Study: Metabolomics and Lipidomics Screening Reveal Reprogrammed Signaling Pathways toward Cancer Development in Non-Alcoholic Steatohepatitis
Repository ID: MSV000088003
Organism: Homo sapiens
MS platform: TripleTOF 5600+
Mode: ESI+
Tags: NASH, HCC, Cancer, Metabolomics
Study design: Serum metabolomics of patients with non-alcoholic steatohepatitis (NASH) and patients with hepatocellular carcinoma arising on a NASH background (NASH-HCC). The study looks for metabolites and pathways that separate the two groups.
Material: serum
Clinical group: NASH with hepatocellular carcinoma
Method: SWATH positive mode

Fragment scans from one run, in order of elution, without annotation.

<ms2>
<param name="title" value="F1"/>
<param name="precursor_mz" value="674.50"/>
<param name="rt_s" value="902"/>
<mz>671.3538 670.3772 669.2600 665.3475 663.2738 663.2036 661.4082 661.2643 660.3616 659.2744 657.3289 654.4066 653.2532 652.2915 651.3853 648.2612 482.1341 481.1399 480.1274 479.1357 435.1300 431.0887 430.0815 429.0919 425.1435 387.0903 355.0735 299.1437</mz>
<intensity>435 197 360 412 278 233 250 205 242 206 285 321 230 257 178 246 374 999 573 213 516 181 181 411 252 199 250 191</intensity>
</ms2>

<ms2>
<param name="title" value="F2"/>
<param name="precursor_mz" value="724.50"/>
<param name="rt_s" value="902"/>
<mz>720.4922 720.3937 719.3475 719.2375 718.3618 718.2202 717.3575 717.2161 716.4366 716.3400 715.3289 714.3737 713.3612 711.4158 710.3773 709.4236 708.3812 707.3805 706.3928 705.4091 703.3566 702.5516 702.3337 701.5673 701.3965 701.2287 535.3260 409.1550</mz>
<intensity>138 198 166 283 128 438 165 999 118 165 117 128 256 139 339 116 122 335 132 418 164 237 270 221 143 121 111 154</intensity>
</ms2>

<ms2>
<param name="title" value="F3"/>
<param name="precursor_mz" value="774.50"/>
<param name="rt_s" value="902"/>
<mz>772.5464 770.4592 769.4999 768.3704 767.3818 766.3661 765.5453 765.3823 764.3514 763.3549 762.2072 761.4559 761.3792 760.2261 759.4534 759.2227 758.2226 756.4313 756.3284 755.3858 755.1511 754.4628 752.3713 750.4503 687.9351 425.1333 409.1594 281.0514</mz>
<intensity>999 297 200 306 213 188 188 213 284 224 423 187 353 542 259 754 624 318 187 269 223 269 186 527 200 424 346 251</intensity>
</ms2>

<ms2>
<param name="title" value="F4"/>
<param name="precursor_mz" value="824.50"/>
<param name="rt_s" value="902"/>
<mz>821.4357 820.6747 819.5285 819.4593 819.2889 818.4937 817.9879 817.5772 816.5682 814.0585 813.5255 813.3809 812.5242 810.4314 805.6763 803.4692 803.3976 803.3091 802.4119 802.2881 801.4690 801.3246 770.3551 769.3912 427.1371 426.1403 425.1364 355.0710</mz>
<intensity>186 141 127 179 186 171 148 252 573 133 222 200 238 265 205 169 119 176 191 220 140 220 129 129 130 347 999 122</intensity>
</ms2>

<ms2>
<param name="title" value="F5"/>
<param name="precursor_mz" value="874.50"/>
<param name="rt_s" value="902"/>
<mz>871.4842 870.2751 869.5034 867.3059 865.5405 864.4888 863.2949 861.9127 861.5748 860.5884 859.3099 858.5621 858.5090 857.5223 857.3212 856.5589 855.4324 853.1871 851.4346 702.3542 526.2833 455.2298 416.2196 334.6954 136.0780 120.0800 86.0947</mz>
<intensity>334 362 350 424 301 363 330 318 363 999 378 364 451 543 360 813 375 448 316 285 307 328 568 282 447 815 306</intensity>
</ms2>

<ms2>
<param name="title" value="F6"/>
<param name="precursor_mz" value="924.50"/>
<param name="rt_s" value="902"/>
<mz>922.8989 922.5561 921.4974 919.8476 918.9641 918.4161 916.5047 915.3456 914.0182 913.4376 913.0074 912.5969 909.4579 907.4888 906.6076 905.6073 904.6158 904.5277 901.5554 816.4169 798.4001 702.3438 692.3733 574.2827 417.2232 416.2150 136.0742 120.0813</mz>
<intensity>446 635 919 818 402 388 544 586 427 515 455 484 487 572 543 628 829 385 398 392 452 717 487 433 475 999 590 753</intensity>
</ms2>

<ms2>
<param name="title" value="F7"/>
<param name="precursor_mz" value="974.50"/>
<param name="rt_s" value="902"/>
<mz>972.8986 972.3376 972.0871 971.5693 971.4119 971.1675 970.7964 970.5536 969.5719 969.2227 968.5745 968.4427 967.6767 967.5681 967.2403 965.5270 961.8166 955.5453 952.2847 914.1582 900.2057 702.3477 585.1743 416.2147 248.1187 147.0736 136.0749 120.0785</mz>
<intensity>260 260 290 316 494 296 364 419 634 299 289 333 332 260 288 381 278 267 293 254 286 388 594 999 255 258 310 622</intensity>
</ms2>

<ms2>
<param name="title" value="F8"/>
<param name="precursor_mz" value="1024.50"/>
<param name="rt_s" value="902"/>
<mz>1021.4118 1020.5244 1019.5547 1016.7349 1016.3817 1015.9952 1015.3120 1013.6021 1013.1082 1012.5011 1010.0702 1009.5734 1009.3456 1008.5246 1008.0737 1007.0062 1002.0751 1001.5217 702.3370 685.3395 556.2672 417.2199 416.2148 288.1526 248.1201 136.0741 120.0793</mz>
<intensity>285 498 306 306 347 326 296 285 447 285 507 799 295 387 334 303 274 274 591 301 346 319 999 421 291 272 330</intensity>
</ms2>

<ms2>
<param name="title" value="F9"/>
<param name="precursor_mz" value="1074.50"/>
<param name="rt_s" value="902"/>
<mz>1072.8268 1072.5623 1065.5535 1058.4703 1057.6401 1054.5997 1049.7372 1048.4066 944.4800 815.4196 703.3371 702.3389 684.3035 556.2651 416.2148 288.1530 248.1204 120.0783</mz>
<intensity>366 249 272 341 295 305 293 317 524 269 385 746 265 282 999 302 348 250</intensity>
</ms2>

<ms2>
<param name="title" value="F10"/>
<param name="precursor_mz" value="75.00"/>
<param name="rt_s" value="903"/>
<mz>72.0807 70.0638 69.0438 65.0397 61.0254 60.0806 59.0482 55.0524 53.0400 53.0011 51.0235</mz>
<intensity>65 51 236 73 39 63 999 26 77 155 43</intensity>
</ms2>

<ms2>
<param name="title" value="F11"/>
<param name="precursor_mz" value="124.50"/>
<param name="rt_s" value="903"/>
<mz>122.0983 121.0305 118.0877 117.0576 116.0701 115.0517 114.0942 109.0677 109.0163 108.0817 107.0719 103.0538 100.0766 93.0572 91.0549 81.0704 79.0553 78.0365 77.0386 73.0646 72.0820 67.0497 65.0389 61.0289 59.0731 59.0497 58.0657 55.0540</mz>
<intensity>142 142 999 46 76 46 168 93 48 89 66 69 46 107 48 109 64 75 107 200 200 73 212 50 265 221 494 59</intensity>
</ms2>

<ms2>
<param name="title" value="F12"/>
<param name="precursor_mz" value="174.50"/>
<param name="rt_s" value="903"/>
<mz>171.1441 171.0952 170.0972 167.1069 163.0386 158.1532 152.1460 150.0273 149.0239 146.0894 135.1030 135.0451 133.0642 131.0902 130.0678 117.0644 115.0560 107.0836 107.0485 105.0699 93.0635 91.0524 79.0536 77.0385 73.0641 69.0682 65.0380 59.0482</mz>
<intensity>214 155 290 177 347 786 219 169 999 161 356 368 148 254 197 171 170 164 203 246 191 232 154 161 272 181 152 219</intensity>
</ms2>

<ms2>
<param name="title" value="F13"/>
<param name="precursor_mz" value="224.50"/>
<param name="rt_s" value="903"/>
<mz>222.1121 220.1797 219.1773 217.1068 214.0943 209.1508 207.1628 206.1591 205.1576 195.1018 193.1588 177.0538 166.0625 165.0563 161.0973 159.0672 149.0226 147.1210 145.0991 141.0012 131.0878 109.0979 95.0859 93.0689 91.0524 77.0375 73.0645 57.0695</mz>
<intensity>88 225 117 143 107 120 125 126 586 298 88 192 99 221 93 143 999 95 151 149 88 100 88 120 127 102 162 95</intensity>
</ms2>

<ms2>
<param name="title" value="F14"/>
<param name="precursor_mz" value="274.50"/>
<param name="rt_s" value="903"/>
<mz>270.2749 266.1555 256.2964 205.0855 201.0447 195.1021 150.0238 149.0219 121.0261 57.0690</mz>
<intensity>29 24 157 63 31 63 177 999 56 25</intensity>
</ms2>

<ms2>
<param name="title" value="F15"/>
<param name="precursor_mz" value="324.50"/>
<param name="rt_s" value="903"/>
<mz>320.2977 319.1504 318.2816 317.1218 315.3475 314.3425 313.3302 312.3270 311.1871 307.2632 307.2014 295.2288 285.2144 283.1890 277.2144 275.1926 267.1988 267.1236 265.1780 228.0968 199.1708 163.1132 131.0818 119.0493 114.8941 112.8965 111.1183 85.0289</mz>
<intensity>232 131 217 198 234 769 136 999 173 148 129 132 152 129 229 131 116 221 137 123 160 125 124 130 145 296 166 223</intensity>
</ms2>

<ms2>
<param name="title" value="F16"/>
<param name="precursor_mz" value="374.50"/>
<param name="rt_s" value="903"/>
<mz>372.1976 371.3288 371.2553 371.1023 368.2791 367.1966 365.1709 357.2837 356.2794 355.0711 354.2439 353.2457 352.2041 351.1910 335.2336 297.2077 267.0004 199.9253 193.1229 177.1282 167.0361 149.0242 147.0669 129.0565 121.0650 119.0487 105.0698 85.0298</mz>
<intensity>95 89 122 98 313 135 106 213 999 148 160 171 173 391 93 122 116 118 122 98 100 421 92 98 200 106 953 150</intensity>
</ms2>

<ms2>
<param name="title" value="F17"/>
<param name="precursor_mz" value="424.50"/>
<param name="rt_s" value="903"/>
<mz>421.2306 419.2406 417.2534 416.3210 415.2078 414.2981 411.1257 410.1686 409.1660 403.2086 389.2713 388.1854 387.1814 383.2346 369.1720 342.1974 341.1983 323.1904 286.1374 285.1349 267.1236 262.7595 185.1209 147.0649 121.0626 119.0863 112.8957 105.0687</mz>
<intensity>254 521 144 176 266 538 134 331 943 185 156 215 999 129 127 167 433 199 128 459 759 133 310 142 398 145 158 548</intensity>
</ms2>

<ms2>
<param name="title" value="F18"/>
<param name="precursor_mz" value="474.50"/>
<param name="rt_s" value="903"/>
<mz>471.2430 467.2320 466.3148 466.2397 465.2583 463.2954 462.1407 461.1493 459.3497 458.3470 455.2330 454.1796 453.1729 447.1197 446.1182 445.1202 432.3208 431.3157 430.0937 429.0848 414.3062 413.3061 369.1205 342.0191 341.0190 221.0864 147.0662 112.8942</mz>
<intensity>138 125 116 137 113 125 145 121 304 999 124 162 435 132 235 485 181 218 152 292 256 396 128 149 526 177 137 139</intensity>
</ms2>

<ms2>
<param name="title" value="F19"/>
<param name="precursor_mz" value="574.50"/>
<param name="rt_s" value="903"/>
<mz>571.3848 570.2010 569.1993 568.1716 567.1688 564.3447 563.3242 561.3970 561.3176 560.3409 557.2911 555.2686 554.3097 553.3375 553.2714 552.2863 552.1954 551.3057 551.1955 529.2050 475.3260 423.0953 417.3432 381.0875 380.0831 355.0696 269.0675 221.0822</mz>
<intensity>127 188 999 419 806 229 239 117 121 121 200 149 112 241 129 153 134 162 217 118 245 282 121 258 138 316 126 117</intensity>
</ms2>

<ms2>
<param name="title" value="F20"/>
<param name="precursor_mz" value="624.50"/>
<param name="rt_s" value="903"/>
<mz>621.3588 619.2668 618.3703 617.4665 617.1902 614.3082 614.1844 613.4261 613.1833 612.1867 611.1876 610.1802 609.3844 609.3048 605.2170 604.3124 603.2524 601.1686 593.2343 443.1778 441.1645 357.0724 356.0706 355.0696 300.1484 299.1408 281.0527 221.0851</mz>
<intensity>114 145 116 116 145 152 225 166 308 486 747 999 141 191 133 119 273 277 163 197 157 161 200 699 162 722 162 199</intensity>
</ms2>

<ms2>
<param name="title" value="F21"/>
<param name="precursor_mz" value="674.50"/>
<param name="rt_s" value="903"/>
<mz>669.3159 669.2549 665.2955 665.1981 664.4114 663.3670 663.2627 663.1964 662.3953 661.3775 658.3218 657.3510 655.4157 655.3078 652.3805 650.3940 482.1400 481.1324 480.1236 443.3535 435.1324 432.0785 430.0887 429.3055 429.0880 356.0737 355.0767 341.0153</mz>
<intensity>143 373 132 170 170 233 138 260 159 285 233 147 142 158 147 204 159 999 363 129 262 128 128 136 256 128 159 167</intensity>
</ms2>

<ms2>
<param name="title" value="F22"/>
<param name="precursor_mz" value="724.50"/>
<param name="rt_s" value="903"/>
<mz>722.4116 722.3299 721.4318 719.3687 719.2272 718.2244 717.2136 714.3636 713.3583 712.3853 711.1249 710.3905 707.4142 707.3646 706.4649 705.4295 704.3958 702.5572 701.5410 701.3676 701.2395 700.4056 700.1992 647.2829 513.1236 425.1358 409.1663 184.0729</mz>
<intensity>293 253 240 372 345 959 999 306 251 438 342 344 344 410 263 634 316 314 263 263 552 313 314 303 439 870 352 276</intensity>
</ms2>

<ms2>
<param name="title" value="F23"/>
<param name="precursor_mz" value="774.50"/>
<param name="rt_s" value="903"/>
<mz>772.5388 772.4755 771.3430 770.5423 769.4589 768.5247 768.3638 767.4586 765.3954 765.3493 764.3672 763.3609 761.4492 761.2120 760.2180 759.2170 758.2325 756.4395 754.9726 754.4682 753.4343 751.4078 690.3825 427.1204 425.1330 410.1637 409.1611 281.0574</mz>
<intensity>999 243 314 217 461 265 241 495 291 338 336 351 241 326 386 785 711 469 334 374 419 239 251 226 443 222 505 242</intensity>
</ms2>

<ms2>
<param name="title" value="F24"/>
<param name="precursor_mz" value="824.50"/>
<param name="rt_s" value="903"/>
<mz>821.4574 821.0555 820.5309 818.5705 818.4080 817.5649 817.4551 816.5701 816.3906 815.4282 814.4363 813.5226 812.5569 811.4418 809.4833 807.4045 805.4719 805.3214 804.3910 803.4157 801.3157 589.4177 427.1393 426.1358 425.1345 416.2094 136.0754 120.0807</mz>
<intensity>186 194 211 176 204 363 335 988 194 387 175 230 299 361 246 342 193 209 210 227 201 195 224 270 999 177 177 204</intensity>
</ms2>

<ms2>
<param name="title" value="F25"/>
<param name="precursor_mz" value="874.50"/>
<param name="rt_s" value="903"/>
<mz>871.0402 869.7032 868.4450 867.4565 866.5581 865.5356 861.6030 860.6037 859.4210 859.2645 858.6249 858.1317 857.5704 856.5677 855.5417 854.5372 852.5419 851.4938 851.4130 712.4097 702.3451 674.4186 622.4509 618.4526 585.1816 425.1402 416.2113 120.0806</mz>
<intensity>521 345 844 442 386 559 980 999 460 383 457 344 343 653 382 537 362 379 532 347 469 439 343 600 475 433 427 553</intensity>
</ms2>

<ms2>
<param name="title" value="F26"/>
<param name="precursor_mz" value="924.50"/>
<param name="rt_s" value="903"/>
<mz>922.5043 922.3226 921.5247 921.3005 919.7440 919.3024 918.8564 917.3571 915.4685 914.4476 913.5359 911.9857 906.6245 904.6160 902.0919 901.5549 900.5377 694.3751 687.3910 684.3367 556.2692 417.2205 416.2104 288.1538 270.1442 248.1245 136.0756 120.0796</mz>
<intensity>557 636 996 397 399 330 316 489 473 435 460 369 314 999 460 340 458 322 401 469 392 367 958 341 339 380 633 685</intensity>
</ms2>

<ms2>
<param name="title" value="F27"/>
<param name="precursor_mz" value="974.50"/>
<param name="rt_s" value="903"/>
<mz>972.4971 972.0436 971.8029 971.5515 970.9346 970.7153 970.5826 969.5547 969.3621 968.8173 968.6736 968.1891 967.8364 966.5384 966.0251 965.5427 965.3707 963.2957 961.9531 960.5835 702.3391 684.3302 585.1749 416.2133 288.1552 248.1233 136.0766 120.0810</mz>
<intensity>284 301 301 310 249 239 425 505 372 460 265 310 308 452 264 495 292 362 307 317 452 349 510 999 397 335 349 442</intensity>
</ms2>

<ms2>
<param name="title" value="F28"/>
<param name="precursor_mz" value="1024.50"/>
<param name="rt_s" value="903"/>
<mz>1022.1696 1022.0143 1018.5695 1017.9833 1017.4213 1015.1533 1013.5906 1010.5791 1007.4972 1006.0875 1005.3578 1004.4601 1003.5060 1003.3746 1002.4908 1001.5654 815.4204 740.2944 703.3368 702.3325 574.2848 455.2316 416.2120 398.2034 288.1574 248.1266 136.0750 120.0797</mz>
<intensity>279 288 248 217 247 200 347 201 269 223 200 223 222 339 199 336 359 244 244 577 297 207 999 223 396 237 210 325</intensity>
</ms2>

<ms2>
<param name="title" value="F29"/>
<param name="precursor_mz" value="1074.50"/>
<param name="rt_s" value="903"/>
<mz>1072.4443 1072.0769 1068.8315 1067.9929 1065.2522 1059.1089 1058.6222 1057.6509 1054.5891 1054.0134 1052.9269 1051.5684 1051.3060 702.3439 685.2305 416.2111</mz>
<intensity>348 253 291 466 242 382 590 271 317 242 289 260 326 358 399 999</intensity>
</ms2>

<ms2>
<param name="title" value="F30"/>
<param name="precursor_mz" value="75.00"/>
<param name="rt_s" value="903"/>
<mz>73.0642 72.0802 70.0681 69.0454 68.0515 61.0323 60.0827 60.0453 59.0496 54.0455 53.0387 53.0030 51.0222</mz>
<intensity>46 117 104 358 57 156 71 89 999 34 50 174 71</intensity>
</ms2>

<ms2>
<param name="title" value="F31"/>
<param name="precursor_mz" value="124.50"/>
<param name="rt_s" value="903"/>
<mz>122.0961 121.0955 121.0305 120.0817 119.0915 118.0868 117.0647 115.0560 114.0892 110.0704 109.0701 109.0143 108.0805 107.0721 93.0572 93.0350 91.0557 79.0549 77.0403 73.0664 72.0802 69.0711 65.0391 61.0264 59.0727 59.0493 58.0658 55.0544</mz>
<intensity>133 66 250 62 113 999 82 91 75 104 96 55 88 55 85 55 139 57 66 279 228 68 272 58 150 340 537 63</intensity>
</ms2>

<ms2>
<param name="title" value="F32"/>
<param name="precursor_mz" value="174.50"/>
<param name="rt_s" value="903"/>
<mz>170.1011 169.0829 163.1238 161.0973 159.1542 158.1527 158.0964 157.0834 153.1207 152.0626 151.1104 150.0261 149.0225 142.0803 137.0927 135.0983 135.0424 133.0636 131.0729 130.0656 121.0282 117.0581 115.0513 107.0489 105.0676 93.0662 73.0633 59.0479</mz>
<intensity>169 156 229 180 136 688 137 192 123 148 128 160 999 124 190 207 341 197 138 128 229 126 147 133 231 136 232 135</intensity>
</ms2>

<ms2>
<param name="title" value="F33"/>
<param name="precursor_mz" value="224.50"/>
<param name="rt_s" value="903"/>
<mz>222.1067 220.1820 219.1728 217.1051 214.0923 209.1537 209.0725 207.1558 206.1620 205.1579 204.1767 195.1031 193.1236 178.1253 177.0526 175.1480 165.0543 163.0735 159.0647 150.0230 149.0224 145.1010 141.0007 95.0861 93.0689 91.0546 77.0395 69.0692</mz>
<intensity>134 168 161 140 85 121 84 140 119 557 98 258 86 109 184 85 128 99 157 101 999 150 127 112 108 126 112 83</intensity>
</ms2>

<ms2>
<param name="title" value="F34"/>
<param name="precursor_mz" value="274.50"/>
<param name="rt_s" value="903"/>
<mz>271.2024 270.2762 267.1271 257.3020 256.2990 237.1104 205.0853 201.0488 195.1007 150.0261 149.0229 121.0276 112.8941 57.0688</mz>
<intensity>25 37 24 35 166 20 64 47 54 146 999 35 30 39</intensity>
</ms2>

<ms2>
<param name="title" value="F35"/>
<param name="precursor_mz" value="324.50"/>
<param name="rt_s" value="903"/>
<mz>321.1355 320.2999 319.2856 318.2816 317.1194 315.3428 314.3427 313.3314 313.1497 312.3277 307.2568 301.1467 293.2088 285.2106 283.1855 277.2173 275.2095 267.2023 267.1239 175.1188 173.1369 163.1130 145.0967 119.0505 114.8948 112.8965 85.0294 69.0699</mz>
<intensity>175 179 160 202 289 183 744 296 125 999 198 183 180 251 132 333 125 146 344 125 135 183 134 136 156 251 273 142</intensity>
</ms2>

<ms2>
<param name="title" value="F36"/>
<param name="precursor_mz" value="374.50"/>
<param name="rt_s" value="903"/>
<mz>371.2607 371.1013 369.2799 369.1562 368.2816 367.1937 365.1604 358.2946 358.2261 357.2812 357.0702 356.2774 356.0691 355.0678 354.2392 353.2346 352.1999 351.1960 335.2406 266.9998 193.1205 171.1275 149.0215 147.0661 121.0625 106.0700 105.0682 85.0270</mz>
<intensity>149 89 126 126 279 268 125 113 143 208 108 875 96 365 174 227 170 409 117 196 184 83 338 90 206 112 999 184</intensity>
</ms2>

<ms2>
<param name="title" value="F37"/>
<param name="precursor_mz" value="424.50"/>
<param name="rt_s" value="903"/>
<mz>420.2448 419.2404 417.2078 416.3082 415.3139 414.2946 411.2852 411.1874 410.1644 409.1631 397.2603 388.1825 387.1776 371.2812 341.1953 339.2659 323.1886 289.1969 285.1331 268.1280 267.1212 207.0347 147.0650 129.0551 121.0649 119.0851 112.8955 105.0699</mz>
<intensity>182 375 104 128 101 349 100 118 390 999 122 218 818 98 235 88 121 119 283 120 462 92 101 96 347 172 156 441</intensity>
</ms2>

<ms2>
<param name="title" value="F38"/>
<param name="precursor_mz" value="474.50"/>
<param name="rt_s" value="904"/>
<mz>471.2963 467.2243 465.2973 464.2854 463.2886 459.3549 458.3476 454.1735 453.1728 447.1192 446.1185 445.1225 433.3181 432.3186 431.3169 431.0945 430.0949 429.0945 415.3096 414.3063 413.3089 411.2925 369.1253 342.0212 341.0189 295.1039 207.0326 147.0664</mz>
<intensity>191 171 168 171 268 269 999 315 624 127 336 571 122 175 192 172 175 447 205 268 495 151 181 178 482 120 159 164</intensity>
</ms2>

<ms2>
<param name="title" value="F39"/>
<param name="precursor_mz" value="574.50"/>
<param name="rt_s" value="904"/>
<mz>571.2864 570.3848 570.1901 569.3013 569.2012 568.1617 567.2967 567.1663 565.3116 564.3639 563.3281 563.2142 561.3157 561.2504 557.4014 557.2815 557.1194 555.2789 551.3010 551.1901 545.1943 527.2492 506.3244 475.3126 423.0967 407.1250 381.0819 355.0693</mz>
<intensity>185 123 386 133 904 457 175 999 138 184 255 255 183 137 157 280 218 224 232 247 160 163 155 174 341 173 341 394</intensity>
</ms2>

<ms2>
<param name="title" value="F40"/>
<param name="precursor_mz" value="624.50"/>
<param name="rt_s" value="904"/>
<mz>618.2658 617.3433 616.1697 614.3377 614.1768 613.3184 613.1862 612.1747 611.1876 610.1847 609.3642 606.3949 605.3256 604.2536 603.2523 603.1687 602.1637 601.1667 443.1736 441.1675 357.0690 356.0770 355.0716 300.1451 299.1392 281.0527 266.9963 221.0854</mz>
<intensity>121 147 120 112 138 112 196 475 528 999 107 145 100 117 188 134 165 140 140 166 163 207 558 147 518 167 108 169</intensity>
</ms2>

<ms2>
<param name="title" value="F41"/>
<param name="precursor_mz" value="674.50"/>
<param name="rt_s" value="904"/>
<mz>671.3021 670.2546 669.2562 668.3870 667.2549 666.3757 664.3998 664.1678 663.3641 663.1937 662.2609 661.4102 659.3265 655.3646 651.3816 643.2822 482.1358 481.1291 480.1256 479.1214 465.1627 436.1400 435.1357 431.0903 430.0883 429.0904 409.1639 355.0645</mz>
<intensity>269 200 230 131 112 135 112 125 165 223 135 174 135 168 139 152 216 999 609 190 154 177 185 164 176 274 118 146</intensity>
</ms2>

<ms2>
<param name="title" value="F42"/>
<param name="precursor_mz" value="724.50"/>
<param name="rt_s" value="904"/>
<mz>722.3638 721.4014 719.5365 719.3466 719.2236 718.3411 718.2168 717.3359 717.2148 713.3683 710.3762 709.3871 709.2854 708.4341 708.3448 707.4263 706.4164 705.4085 705.2310 703.3866 702.2498 701.5530 701.4096 701.3376 514.1386 513.1277 425.1404 409.1638</mz>
<intensity>188 244 226 244 260 211 431 211 999 187 226 226 170 267 265 241 209 282 194 274 193 265 177 290 178 213 370 295</intensity>
</ms2>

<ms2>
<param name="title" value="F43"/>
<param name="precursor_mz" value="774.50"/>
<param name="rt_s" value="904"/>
<mz>772.5485 771.4105 769.4764 765.5796 764.4656 764.3905 763.4158 762.3887 761.2235 760.2316 759.3189 759.2262 758.9512 758.2225 756.4500 755.3888 753.3881 752.4757 751.4578 425.1375 410.1719 409.1672 355.0717 336.6926 323.2583 281.0514 262.7636 133.0856</mz>
<intensity>531 306 428 407 305 376 409 257 392 409 408 714 338 680 271 493 372 406 525 839 624 999 279 249 445 247 350 242</intensity>
</ms2>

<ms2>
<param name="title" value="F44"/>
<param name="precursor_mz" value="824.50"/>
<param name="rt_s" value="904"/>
<mz>821.3434 820.3972 819.4707 819.3849 818.5723 818.4879 817.5809 817.4886 816.5670 815.4460 814.5181 813.4963 812.5316 808.5560 808.4224 807.8766 807.4628 806.2648 804.3828 803.4061 803.0715 802.4545 437.1864 426.1439 425.1299 409.1632 398.1975 120.0779</mz>
<intensity>161 206 295 160 276 195 313 214 999 285 160 620 239 204 239 160 159 204 195 168 230 248 170 302 955 158 224 202</intensity>
</ms2>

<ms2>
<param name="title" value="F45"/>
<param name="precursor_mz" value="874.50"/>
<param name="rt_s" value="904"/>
<mz>871.9787 871.7000 871.3964 865.5004 863.3491 862.4531 861.6020 860.5914 859.2784 858.0347 857.5493 856.9490 856.5486 855.5263 854.3655 851.4156 850.5809 827.3313 815.4131 797.4528 780.4052 724.3707 702.3215 684.3238 416.2088 120.0804</mz>
<intensity>332 281 359 331 280 332 999 936 306 358 356 330 345 318 344 536 505 324 272 342 329 326 312 386 482 450</intensity>
</ms2>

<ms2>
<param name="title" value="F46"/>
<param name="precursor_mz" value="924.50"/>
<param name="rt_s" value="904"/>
<mz>922.5186 921.5068 920.5324 919.5151 919.3921 915.4983 913.4752 912.5665 911.3613 909.5287 909.3829 908.2592 905.6283 905.4632 905.0498 904.6161 901.5356 897.4502 815.4183 714.3375 710.3344 703.3346 702.3373 694.3770 692.3891 416.2144 136.0734 120.0782</mz>
<intensity>699 902 596 630 473 849 743 440 441 439 423 575 813 455 469 827 471 436 416 464 613 476 731 678 473 999 512 715</intensity>
</ms2>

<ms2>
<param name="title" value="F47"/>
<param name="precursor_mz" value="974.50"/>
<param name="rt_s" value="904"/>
<mz>972.0483 971.5908 971.3490 970.8379 970.6187 970.0679 969.5807 968.5336 967.3834 966.5392 966.3069 965.5541 963.5686 960.1550 958.0598 956.3721 955.4155 954.4760 953.3721 844.2642 702.3455 684.3286 585.1765 416.2143 398.1990 288.1610 136.0766 120.0819</mz>
<intensity>407 622 333 332 740 438 999 342 655 331 469 534 362 362 402 470 564 317 510 351 612 352 948 949 406 439 509 477</intensity>
</ms2>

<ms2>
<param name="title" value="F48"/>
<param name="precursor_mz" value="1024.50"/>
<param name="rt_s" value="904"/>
<mz>1020.0270 1019.1744 1018.5843 1015.7099 1013.6407 1011.7831 1010.0844 1009.4904 1008.5441 1007.4540 1006.5098 1006.1486 1005.4325 1004.9763 1003.7917 1001.6840 1000.9557 1000.5276 944.4680 702.3475 417.2187 416.2209 398.2091 288.1573 248.1253 120.0818</mz>
<intensity>322 344 342 365 596 296 285 493 468 399 354 308 320 342 364 330 342 353 322 759 325 999 338 596 387 340</intensity>
</ms2>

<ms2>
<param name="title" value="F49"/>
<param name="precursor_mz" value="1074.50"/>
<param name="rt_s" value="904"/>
<mz>1062.5746 1061.5553 1060.5562 1060.4513 1059.9592 1059.5363 1058.6283 1057.6663 1056.4774 1053.5605 1053.4972 1053.0627 1052.4927 1051.9055 1051.0387 1050.6417 815.4216 702.3333 685.2333 454.1646 416.2122 288.1541 248.1176</mz>
<intensity>575 483 500 451 391 391 439 363 394 423 376 509 497 391 539 632 359 691 512 417 999 475 382</intensity>
</ms2>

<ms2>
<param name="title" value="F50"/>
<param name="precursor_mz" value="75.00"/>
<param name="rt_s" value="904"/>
<mz>72.0786 72.0417 71.0603 70.0647 69.0436 61.0275 60.0791 60.0452 59.0479 58.0657 56.0497 55.0548 53.0386 53.0010 51.0235</mz>
<intensity>43 28 37 84 233 127 57 70 999 38 176 41 41 135 36</intensity>
</ms2>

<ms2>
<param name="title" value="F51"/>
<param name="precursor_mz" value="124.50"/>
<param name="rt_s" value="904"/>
<mz>122.0933 121.0327 119.0895 118.0865 116.0651 114.0935 111.0896 109.0673 109.0092 108.0825 107.0795 105.0696 94.0548 93.0565 93.0354 89.0611 84.9603 79.0556 77.0404 73.0653 72.0818 70.0671 65.0393 59.0722 59.0506 58.0650 58.0294 55.0549</mz>
<intensity>138 122 103 999 86 137 103 55 139 111 78 109 65 60 60 58 66 95 117 291 194 67 363 226 288 751 56 96</intensity>
</ms2>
